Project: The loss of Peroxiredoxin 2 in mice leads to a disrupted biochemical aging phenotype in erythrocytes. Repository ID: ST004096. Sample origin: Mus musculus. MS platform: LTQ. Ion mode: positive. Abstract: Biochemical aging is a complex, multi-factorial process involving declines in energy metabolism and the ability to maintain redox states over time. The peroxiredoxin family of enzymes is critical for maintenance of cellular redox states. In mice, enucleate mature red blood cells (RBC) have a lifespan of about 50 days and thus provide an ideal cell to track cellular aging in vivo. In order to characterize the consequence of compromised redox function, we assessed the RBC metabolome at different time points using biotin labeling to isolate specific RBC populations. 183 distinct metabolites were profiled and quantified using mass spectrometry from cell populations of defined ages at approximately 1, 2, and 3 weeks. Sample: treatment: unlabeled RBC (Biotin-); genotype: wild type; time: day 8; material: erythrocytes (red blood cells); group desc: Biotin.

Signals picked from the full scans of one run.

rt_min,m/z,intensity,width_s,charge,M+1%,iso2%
5.68,445.4,4.3e4,3,-,-,-
5.68,403.4,4.1e4,2,-,-,-
5.68,442.3,4.1e4,4,-,-,-
5.68,842.8,3.9e4,3,-,-,-
5.68,362.2,3.6e4,3,-,-,-
5.68,863.4,3.5e4,4,1,65,-
5.68,361.4,3.3e4,6,-,-,-
5.68,443.5,3.1e4,2,-,-,-
5.68,867.8,3.0e4,4,1,55,-
5.68,367.4,2.9e4,6,-,-,-
5.68,853.8,2.9e4,5,-,-,-
5.68,791.7,2.9e4,2,-,-,-
5.68,414.3,2.7e4,4,-,-,-
5.68,423.4,2.7e4,2,-,-,-
5.68,371.4,2.4e4,5,-,-,-
5.68,305.4,2.4e4,2,-,-,-
5.68,610.4,2.2e4,4,1,32,-
5.68,315.2,2.2e4,3,-,-,-
5.68,799.4,2.2e4,4,-,-,-
5.68,319.3,2.2e4,3,-,-,-
5.68,328.3,2.1e4,6,-,-,-
5.68,847.3,2.1e4,3,1,64,-
5.68,771.6,2.0e4,7,-,-,-
5.68,345.3,2.0e4,6,-,-,-
5.68,365.2,1.9e4,5,-,-,-
5.68,586.2,1.8e4,4,-,-,-
5.68,474.2,1.8e4,5,-,-,-
5.68,381.3,1.7e4,3,-,-,-
5.68,451.2,1.7e4,5,-,-,-
5.68,875.5,1.7e4,3,-,-,-
5.68,537.5,1.6e4,5,-,-,-
5.68,333.2,1.6e4,4,-,-,-
5.68,685.5,1.5e4,4,-,-,-
5.68,259.2,1.5e4,6,-,-,-
5.68,286.2,1.5e4,5,-,-,-
5.68,159.2,1.5e4,6,-,-,-
5.68,913.4,1.5e4,4,-,-,-
5.68,664.4,1.4e4,4,-,-,-
5.68,230.1,1.4e4,4,-,-,-
5.68,303.3,1.3e4,4,-,-,-
5.68,309.2,1.3e4,8,-,-,-
5.68,636.4,1.0e4,3,-,-,-
5.69,854.5,7.3e4,4,1,71,-
5.69,772.6,7.1e4,4,1,51,-
5.69,336.9,5.8e4,5,-,-,-
5.69,323.5,4.8e4,4,-,-,-
5.69,502.4,4.8e4,2,-,-,-
5.69,501.4,4.7e4,3,-,-,-
5.69,489.5,4.3e4,4,-,-,-
5.69,830.5,4.1e4,5,-,-,-
5.69,378.3,3.1e4,6,-,-,-
5.69,508.4,2.5e4,4,-,-,-
5.69,351.3,2.4e4,6,-,-,-
5.69,239.2,2.4e4,8,-,-,-
5.69,358.2,2.4e4,3,-,-,-
5.69,386.4,2.2e4,5,-,-,-
5.69,698.4,2.0e4,2,-,-,-
5.69,558.1,2.0e4,5,-,-,-
5.69,366.2,2.0e4,3,-,-,-
5.69,281.3,1.8e4,4,-,-,-
5.69,852.7,1.6e4,4,-,-,-
5.69,749.5,1.4e4,4,-,-,-
5.69,902.7,1.1e4,4,-,-,-
5.69,666.8,1.0e4,4,-,-,-
5.69,903.7,1.0e4,5,-,-,-
5.70,441.4,7.4e4,5,-,-,-
5.70,758.5,7.0e4,5,-,-,-
5.70,766.6,6.6e4,3,-,-,-
5.70,812.3,6.4e4,6,-,-,-
5.70,858.5,4.8e4,2,1,40,-
5.70,390.4,3.7e4,3,-,-,-
5.70,337.2,3.6e4,6,-,-,-
5.70,763.7,3.0e4,2,-,-,-
5.70,505.4,2.2e4,4,-,-,-
5.70,495.4,2.1e4,4,-,-,-
5.70,872.7,2.1e4,2,-,-,-
5.70,862.4,2.0e4,6,-,-,-
5.70,775.5,1.9e4,5,-,-,-
5.70,465.4,1.9e4,5,-,-,-
5.70,555.6,1.8e4,4,-,-,-
5.70,748.3,1.7e4,3,-,-,-
5.70,348.3,1.7e4,6,-,-,-
5.70,517.3,1.7e4,6,-,-,-
5.70,287.2,1.5e4,10,-,-,-
5.70,884.2,1.3e4,6,-,-,-
5.70,276.3,1.2e4,6,-,-,-
5.70,673.6,1.0e4,3,-,-,-
5.70,785.6,6.4e4,9,-,-,-
5.70,774.8,3.5e4,4,-,-,-
5.70,838.2,2.9e4,3,-,-,-
5.70,376.2,2.8e4,4,-,-,-
5.70,503.1,2.7e4,3,-,-,-
5.70,532.7,2.6e4,4,-,-,-
5.70,487.5,2.4e4,5,-,-,-
5.70,466.4,1.9e4,5,-,-,-
5.70,290.2,1.6e4,11,-,-,-
5.70,545.4,1.3e4,3,-,-,-
5.70,717.5,1.3e4,5,-,-,-
5.70,765.6,1.2e4,3,-,-,-
5.70,275.2,1.1e4,3,-,-,-
5.70,690.5,1.1e4,4,-,-,-
5.71,512.0,7.6e4,2,1,34,17
5.71,817.5,4.5e4,3,-,-,-
5.71,924.5,4.3e4,4,-,-,-
5.71,816.4,4.1e4,6,-,-,-
5.71,927.4,3.0e4,3,-,-,-
5.71,245.1,2.2e4,4,-,-,-
5.71,778.5,1.9e4,6,-,-,-
5.71,677.7,1.9e4,5,-,-,-
5.71,919.8,1.8e4,3,-,-,-
5.71,521.5,1.6e4,6,-,-,-
5.71,605.3,1.3e4,2,-,-,-
5.71,914.5,1.1e4,3,-,-,-
5.72,811.2,8.1e4,5,-,-,-
5.72,836.4,4.4e4,7,-,-,-
5.72,464.4,3.5e4,4,-,-,-
5.72,880.6,2.6e4,3,-,-,-
5.72,349.3,2.6e4,6,-,-,-
5.72,770.2,2.2e4,4,-,-,-
5.72,868.3,2.0e4,5,-,-,-
5.72,592.2,2.0e4,4,-,-,-
5.72,308.2,1.9e4,7,-,-,-
5.72,542.3,1.9e4,7,1,56,-
5.72,561.4,1.9e4,4,-,-,-
5.72,486.3,1.6e4,4,-,-,-
5.72,556.3,1.5e4,4,-,-,-
5.72,776.6,1.5e4,5,-,-,-
5.72,526.3,1.5e4,3,-,-,-
5.72,316.3,1.4e4,5,-,-,-
5.72,460.3,1.4e4,4,-,-,-
5.72,865.9,1.1e4,3,-,-,-
5.72,818.4,4.5e4,5,1,52,-
5.72,406.4,3.7e4,3,-,-,-
5.72,861.5,2.8e4,4,-,-,-
5.72,820.5,2.7e4,4,-,-,-
5.72,372.7,1.9e4,4,-,-,-
5.72,577.4,1.8e4,2,-,-,-
5.72,633.8,1.7e4,2,-,-,-
5.72,515.3,1.7e4,6,-,-,-
5.72,890.6,1.5e4,2,-,-,-
5.72,342.4,1.3e4,4,-,-,-
5.72,887.4,1.2e4,4,-,-,-
5.72,352.5,1.1e4,7,-,-,-
5.72,220.1,1.1e4,6,-,-,-
5.73,384.2,6.0e4,3,-,-,-
5.73,413.3,5.8e4,6,-,-,-
5.73,546.2,4.0e4,2,-,-,-
5.73,801.7,3.8e4,6,1,66,-
5.73,385.3,3.3e4,6,-,-,-
5.73,339.3,2.4e4,7,-,-,-
5.73,311.3,2.1e4,8,-,-,-
5.73,310.4,1.9e4,3,-,-,-
5.73,379.5,1.8e4,2,-,-,-
5.73,591.6,1.5e4,7,-,-,-
5.73,446.3,1.0e4,9,-,-,-
5.74,813.2,7.3e4,6,-,-,-
5.74,553.5,4.5e4,2,-,-,-
5.74,530.6,3.3e4,2,1,50,-
5.74,554.5,2.6e4,2,-,-,-
5.74,500.9,2.1e4,6,-,-,-
5.74,298.5,1.5e4,4,-,-,-
5.74,399.1,6.5e4,2,-,-,-
5.74,540.4,2.7e4,2,1,38,-
5.74,415.5,2.7e4,2,-,-,-
5.74,300.2,2.0e4,9,-,-,-
5.74,584.4,1.4e4,3,-,-,-
5.74,231.3,1.3e4,2,-,-,-
5.74,143.2,1.1e4,13,-,-,-
5.74,162.1,1.1e4,3,-,-,-
5.75,412.2,4.0e4,8,-,-,-
5.75,368.3,3.7e4,4,-,-,-
5.75,798.6,3.2e4,3,-,-,-
5.75,842.6,2.8e4,6,-,-,-
5.75,882.9,1.5e4,5,-,-,-
5.75,226.2,1.4e4,3,-,-,-
5.75,225.2,1.4e4,10,-,-,-
5.75,503.6,1.3e4,3,-,-,-
5.76,452.3,1.9e4,2,-,-,-
5.76,550.7,1.1e4,3,-,-,-
5.76,866.6,1.1e4,2,-,-,-
5.76,830.9,2.6e4,3,-,-,-
5.76,845.3,2.2e4,2,-,-,-
5.76,843.1,1.7e4,3,-,-,-
5.76,314.3,1.4e4,9,-,-,-
5.76,193.1,1.3e4,10,-,-,-
5.77,718.4,5.5e4,6,1,57,-
5.77,210.1,3.8e4,21,-,-,-
5.77,364.2,2.3e4,2,-,-,-
5.77,343.3,2.2e4,3,-,-,-
5.77,320.2,2.2e4,2,-,-,-
5.77,422.9,2.1e4,3,-,-,-
5.77,365.3,1.5e4,3,-,-,-
5.78,344.0,4.4e4,3,-,-,-
5.78,842.1,6.7e4,4,-,-,-
5.78,845.6,3.3e4,4,-,-,-
5.78,481.6,2.9e4,8,-,-,-
5.78,132.2,1.1e4,3,-,-,-
5.78,768.6,9.7e3,3,-,-,-
5.78,341.8,9.7e3,2,-,-,-
5.79,190.2,2.4e4,3,-,-,-
5.79,176.2,2.0e4,7,-,-,-
5.79,799.7,1.7e4,4,-,-,-
5.79,230.2,1.5e4,7,-,-,-
5.79,884.6,1.2e4,5,-,-,-
5.80,874.1,1.5e4,4,-,-,-
5.80,233.2,1.3e4,12,-,-,-
5.80,277.2,1.0e4,5,-,-,-
5.80,194.7,3.9e4,3,-,-,-
5.80,825.1,2.8e4,6,-,-,-
5.80,496.4,2.3e4,6,-,-,-
5.80,844.9,2.0e4,2,-,-,-
5.80,295.4,1.5e4,4,-,-,-
5.80,380.3,1.3e4,8,-,-,-
5.81,740.3,4.3e4,3,1,34,-
5.81,429.4,2.0e4,4,-,-,-
5.81,475.8,1.7e4,2,1,36,-
5.81,855.8,1.6e4,2,-,-,-
5.81,860.8,1.6e4,3,-,-,-
5.81,424.4,1.5e4,7,-,-,-
5.81,823.7,1.5e4,8,-,-,-
5.81,437.2,1.4e4,7,-,-,-
5.81,260.2,1.3e4,6,-,-,-
5.81,462.5,9.7e3,5,-,-,-
5.82,870.8,4.3e4,4,-,-,-
5.82,426.2,3.7e4,2,-,-,-
5.82,853.6,3.4e4,2,-,-,-
5.82,172.3,2.9e4,4,-,-,-
5.82,362.2,2.4e4,3,-,-,-
5.82,477.5,1.8e4,5,-,-,-
5.82,313.2,1.6e4,6,-,-,-
5.82,214.2,1.3e4,4,-,-,-
5.82,242.3,1.2e4,6,-,-,-
5.82,461.4,1.2e4,6,-,-,-
5.82,537.4,1.1e4,4,-,-,-
5.82,713.7,1.1e4,3,-,-,-
5.82,869.5,4.2e4,3,-,-,-
5.82,871.2,3.4e4,4,1,69,-
5.82,532.2,3.0e4,3,-,-,-
5.82,818.1,2.4e4,8,1,80,-
5.82,133.1,2.4e4,11,-,-,-
5.82,882.1,2.1e4,4,-,-,-
5.82,537.9,2.0e4,4,-,-,-
5.82,288.2,1.8e4,8,-,-,-
5.82,298.3,1.8e4,4,-,-,-
5.82,829.6,1.7e4,4,-,-,-
5.82,240.1,1.7e4,4,-,-,-
5.82,336.4,1.5e4,6,-,-,-
5.82,259.2,1.4e4,6,-,-,-
5.82,847.5,1.4e4,9,-,-,-
5.82,145.2,1.3e4,10,-,-,-
5.82,270.2,1.3e4,8,-,-,-
5.82,585.1,1.3e4,3,-,-,-
5.82,850.7,1.2e4,5,-,-,-
5.82,238.2,1.2e4,6,-,-,-
5.82,257.2,1.0e4,9,-,-,-
5.82,258.2,1.0e4,6,-,-,-
5.82,464.4,9.8e3,4,-,-,-
5.83,149.0,4.3e4,14,-,-,-
5.83,410.5,3.7e4,9,-,-,-
5.83,177.0,3.7e4,13,-,-,-
5.83,403.4,2.9e4,5,-,-,-
5.83,533.2,2.7e4,4,1,51,-
5.83,822.5,1.9e4,7,-,-,-
5.83,436.1,1.9e4,4,-,-,-
5.83,232.1,1.8e4,4,-,-,-
5.83,859.6,1.8e4,6,-,-,-
5.83,220.1,1.7e4,5,-,-,-
5.83,586.5,1.7e4,6,-,-,-
5.83,594.4,1.6e4,2,-,-,-
5.83,507.3,1.6e4,2,-,-,-
5.83,672.5,1.6e4,2,-,-,-
5.83,591.5,1.5e4,3,-,-,-
5.83,215.2,1.5e4,10,-,-,-
5.83,222.3,1.5e4,9,-,-,-
5.83,606.5,1.4e4,5,-,-,-
5.83,339.2,1.4e4,4,-,-,-
5.83,249.1,1.3e4,5,-,-,-
5.83,341.3,1.1e4,5,-,-,-
5.83,221.1,1.1e4,6,-,-,-
5.83,512.4,1.0e4,5,-,-,-
5.84,375.3,7.2e4,2,1,33,-
5.84,369.4,6.7e4,3,-,-,-
5.84,205.1,5.8e4,14,-,-,-
5.84,185.2,4.8e4,13,-,-,-
5.84,412.2,4.7e4,2,-,-,-
5.84,838.6,4.7e4,4,-,-,-
5.84,501.4,3.9e4,8,-,-,-
5.84,195.9,3.8e4,15,-,-,-
5.84,323.5,3.1e4,10,-,-,-
5.84,217.2,3.1e4,7,-,-,-
5.84,478.0,2.7e4,4,-,-,-
5.84,449.9,2.2e4,4,-,-,-
5.84,496.0,2.2e4,6,-,-,-
5.84,425.6,2.1e4,3,-,-,-
5.84,322.4,1.9e4,3,-,-,-
5.84,909.5,1.9e4,2,-,-,-
5.84,327.4,1.7e4,8,-,-,-
5.84,432.4,1.7e4,5,-,-,-
5.84,312.3,1.7e4,4,-,-,-
5.84,179.1,1.6e4,16,-,-,-
5.84,346.3,1.6e4,3,-,-,-
5.84,416.3,1.4e4,6,-,-,-
5.84,193.2,1.4e4,6,-,-,-
5.84,134.2,1.3e4,4,-,-,-
5.84,509.3,1.2e4,3,-,-,-
5.84,645.6,1.2e4,2,-,-,-
5.84,565.6,1.1e4,4,-,-,-
5.84,311.2,1.0e4,4,-,-,-
5.84,868.4,7.8e4,2,-,-,-
5.84,200.9,6.0e4,10,-,-,-
5.84,900.3,3.9e4,4,-,-,-
5.84,864.4,2.2e4,3,-,-,-
5.84,718.7,2.1e4,2,-,-,-
5.84,100.4,2.0e4,4,-,-,-
5.84,858.5,1.9e4,7,-,-,-
5.84,538.4,1.6e4,5,-,-,-
5.84,178.2,1.4e4,5,-,-,-
5.84,475.4,1.4e4,5,-,-,-
5.84,141.2,1.0e4,12,-,-,-
5.84,712.4,9.9e3,4,-,-,-
5.84,689.3,9.8e3,6,-,-,-
5.84,116.2,9.8e3,8,-,-,-
5.85,166.1,4.7e4,10,-,-,-
5.85,898.1,4.5e4,2,-,-,-
5.85,604.6,3.2e4,4,-,-,-
5.85,336.9,3.1e4,4,-,-,-
5.85,373.3,2.2e4,4,-,-,-
5.85,821.5,2.2e4,5,-,-,-
5.85,598.6,2.1e4,2,-,-,-
5.85,281.2,1.8e4,3,-,-,-
5.85,857.4,1.4e4,2,-,-,-
5.85,828.2,1.4e4,4,-,-,-
5.85,228.2,1.4e4,4,-,-,-
5.85,533.6,1.3e4,5,-,-,-
5.85,290.2,1.2e4,3,-,-,-
5.85,303.3,1.2e4,6,-,-,-
5.85,272.2,1.2e4,5,-,-,-
5.85,444.3,1.1e4,5,-,-,-
5.85,463.6,1.0e4,3,-,-,-
5.85,264.0,1.0e4,3,-,-,-
5.86,284.4,8.1e4,2,1,25,-
5.86,374.0,5.1e4,2,-,-,-
5.86,813.5,4.9e4,5,-,-,-
5.86,897.5,4.8e4,4,1,40,-
5.86,209.1,3.9e4,6,-,-,-
5.86,848.5,3.2e4,4,-,-,-
5.86,826.8,2.9e4,2,-,-,-
5.86,882.7,2.9e4,3,-,-,-
5.86,825.5,2.7e4,2,-,-,-
5.86,377.3,2.5e4,4,-,-,-
5.86,343.3,2.5e4,3,-,-,-
5.86,344.2,2.3e4,3,-,-,-
5.86,903.5,2.2e4,5,-,-,-
5.86,224.2,2.2e4,4,-,-,-
5.86,357.3,2.2e4,2,-,-,-
5.86,434.4,2.0e4,5,-,-,-
5.86,379.3,2.0e4,3,-,-,-
5.86,433.4,1.7e4,4,-,-,-
5.86,852.5,1.6e4,2,1,78,-
5.86,460.2,1.5e4,3,-,-,-
5.86,609.7,1.5e4,4,-,-,-
5.86,131.2,1.5e4,7,-,-,-
5.86,679.5,1.4e4,4,-,-,-
5.86,294.2,1.4e4,8,-,-,-
5.86,765.1,1.4e4,4,-,-,-
5.86,254.2,1.3e4,7,-,-,-
5.86,352.3,1.2e4,4,-,-,-
5.86,895.6,1.2e4,4,-,-,-
5.86,275.2,9.7e3,2,-,-,-
5.86,454.0,5.8e4,2,-,-,-
5.86,867.6,5.0e4,5,-,-,-
5.86,207.1,3.3e4,6,-,-,-
5.86,869.9,2.7e4,4,1,57,-
5.86,435.4,2.6e4,8,-,-,-
5.86,623.5,2.4e4,4,-,-,-
5.86,624.1,2.2e4,5,-,-,-
5.86,885.1,2.2e4,3,-,-,-
5.86,604.0,2.0e4,5,-,-,-
5.86,255.2,1.9e4,4,-,-,-
5.86,752.6,1.4e4,1,-,-,-
5.86,774.7,1.4e4,4,-,-,-
5.86,296.2,1.1e4,9,-,-,-
5.86,267.2,1.1e4,8,-,-,-
5.86,873.1,9.8e3,4,-,-,-
5.87,510.3,4.4e4,2,-,-,-
5.87,866.6,3.8e4,3,-,-,-
5.87,766.4,2.9e4,2,-,-,-
5.87,409.7,2.7e4,3,-,-,-
5.87,791.5,2.6e4,4,-,-,-
5.87,194.4,2.5e4,3,-,-,-
5.87,160.3,2.4e4,12,-,-,-
5.87,862.4,2.4e4,3,-,-,-
5.87,366.3,1.7e4,6,-,-,-
5.87,888.4,1.6e4,5,-,-,-
5.87,158.2,1.6e4,12,-,-,-
5.87,283.2,1.6e4,3,-,-,-
5.87,457.3,1.5e4,3,-,-,-
5.87,358.2,1.4e4,7,-,-,-
5.87,912.6,1.3e4,6,-,-,-
5.87,381.3,1.3e4,4,-,-,-
